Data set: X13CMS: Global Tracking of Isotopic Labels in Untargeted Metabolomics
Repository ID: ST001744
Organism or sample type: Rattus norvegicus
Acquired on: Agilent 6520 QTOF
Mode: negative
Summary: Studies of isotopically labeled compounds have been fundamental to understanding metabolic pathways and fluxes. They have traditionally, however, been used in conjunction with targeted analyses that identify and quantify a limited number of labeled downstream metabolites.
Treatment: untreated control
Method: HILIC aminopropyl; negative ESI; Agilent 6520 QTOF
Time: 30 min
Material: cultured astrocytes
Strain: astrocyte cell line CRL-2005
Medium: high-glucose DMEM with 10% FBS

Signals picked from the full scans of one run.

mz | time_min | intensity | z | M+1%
397.151 | 25.45 | 2.5e3 | - | -
489.080 | 25.48 | 4.6e3 | - | -
439.023 | 25.48 | 2.4e3 | - | -
325.076 | 25.50 | 1.2e4 | 1 | 16
423.052 | 25.50 | 6.2e3 | - | -
312.096 | 25.50 | 2.6e3 | - | -
310.105 | 25.50 | 2.4e3 | - | -
341.050 | 25.52 | 4.1e3 | - | -
311.063 | 25.52 | 3.2e3 | - | -
409.048 | 25.52 | 2.4e3 | - | -
219.029 | 25.53 | 3.1e3 | - | -
509.135 | 25.55 | 3.3e3 | - | -
330.164 | 25.56 | 3.7e3 | - | -
393.063 | 25.56 | 3.3e3 | - | -
575.163 | 25.56 | 2.5e3 | - | -
391.104 | 25.58 | 5.4e3 | - | -
203.055 | 25.58 | 5.4e3 | - | -
397.149 | 25.58 | 2.9e3 | - | -
407.078 | 25.59 | 9.1e3 | - | -
273.086 | 25.59 | 3.5e3 | - | -
591.137 | 25.61 | 2.4e3 | - | -
229.063 | 25.62 | 1.1e4 | - | -
257.104 | 25.62 | 9.9e3 | - | -
395.185 | 25.62 | 6.7e3 | 1 | 27
505.055 | 25.62 | 4.3e3 | 1 | 23
201.058 | 25.62 | 3.1e3 | - | -
281.073 | 25.62 | 2.5e3 | - | -
381.175 | 25.66 | 3.2e3 | - | -
493.162 | 25.67 | 4.8e3 | 1 | 24
481.268 | 25.67 | 4.3e3 | - | -
365.066 | 25.67 | 3.5e3 | - | -
330.165 | 25.67 | 3.0e3 | - | -
214.086 | 25.67 | 2.9e3 | - | -
353.170 | 25.67 | 2.4e3 | - | -
463.044 | 25.69 | 2.4e3 | - | -
411.160 | 25.70 | 6.6e3 | - | -
477.188 | 25.70 | 2.7e3 | - | -
521.028 | 25.70 | 2.6e3 | - | -
482.265 | 25.70 | 2.5e3 | - | -
285.098 | 25.72 | 5.4e3 | - | -
283.065 | 25.73 | 3.9e3 | - | -
497.246 | 25.73 | 3.9e3 | - | -
241.084 | 25.77 | 9.0e3 | - | -
325.156 | 25.77 | 6.0e3 | - | -
371.182 | 25.80 | 1.0e4 | 1 | 23
399.221 | 25.80 | 3.2e3 | - | -
273.090 | 25.80 | 3.1e3 | - | -
267.091 | 25.83 | 3.8e3 | - | -
185.081 | 25.84 | 1.0e4 | - | -
201.026 | 25.88 | 3.3e3 | - | -
167.070 | 25.88 | 3.1e3 | - | -
353.172 | 25.88 | 2.6e3 | - | -
331.178 | 25.89 | 8.9e3 | - | -
441.232 | 25.91 | 3.3e3 | - | -
358.170 | 25.92 | 3.5e3 | - | -
425.232 | 25.92 | 2.4e3 | - | -
484.273 | 25.94 | 2.4e3 | - | -
217.002 | 25.95 | 3.2e3 | - | -
356.182 | 25.97 | 6.4e3 | - | -
263.067 | 25.98 | 2.5e3 | - | -
509.135 | 25.98 | 2.4e3 | - | -
207.068 | 26.00 | 8.1e3 | - | -
192.068 | 26.00 | 3.0e3 | - | -
311.063 | 26.00 | 2.5e3 | - | -
201.060 | 26.06 | 2.5e3 | - | -
271.083 | 26.08 | 8.7e3 | - | -
217.005 | 26.08 | 3.5e3 | - | -
256.087 | 26.09 | 2.6e3 | - | -
196.071 | 26.16 | 5.7e3 | 1 | 15
245.069 | 26.19 | 3.7e3 | - | -
283.062 | 26.20 | 3.1e3 | - | -
217.011 | 26.23 | 4.3e3 | - | -
315.130 | 26.23 | 2.4e3 | - | -
203.050 | 26.27 | 3.1e3 | - | -
299.165 | 26.31 | 4.2e3 | - | -
343.152 | 26.38 | 2.7e3 | - | -
244.080 | 26.39 | 2.6e3 | - | -
270.098 | 26.41 | 2.4e3 | - | -
303.113 | 26.42 | 3.7e3 | - | -
263.066 | 26.45 | 2.5e3 | - | -
193.053 | 26.48 | 8.6e3 | - | -
203.046 | 26.50 | 2.6e3 | - | -
225.092 | 26.56 | 2.8e3 | - | -
257.105 | 26.58 | 4.6e3 | - | -
283.056 | 26.59 | 2.4e3 | - | -
387.024 | 26.61 | 2.8e3 | - | -
227.194 | 26.61 | 2.8e3 | - | -
167.068 | 26.61 | 2.7e3 | - | -
257.086 | 26.63 | 5.0e3 | - | -
343.150 | 26.69 | 3.2e3 | - | -
315.117 | 26.72 | 2.8e3 | - | -
227.195 | 26.72 | 2.7e3 | - | -
295.091 | 26.73 | 3.1e3 | - | -
227.192 | 26.75 | 2.5e3 | - | -
257.082 | 26.78 | 5.5e3 | - | -
257.069 | 26.80 | 5.9e3 | - | -
257.105 | 26.81 | 4.3e3 | - | -
360.985 | 26.81 | 2.7e3 | - | -
151.025 | 26.91 | 1.1e4 | - | -
167.066 | 26.98 | 2.8e3 | - | -
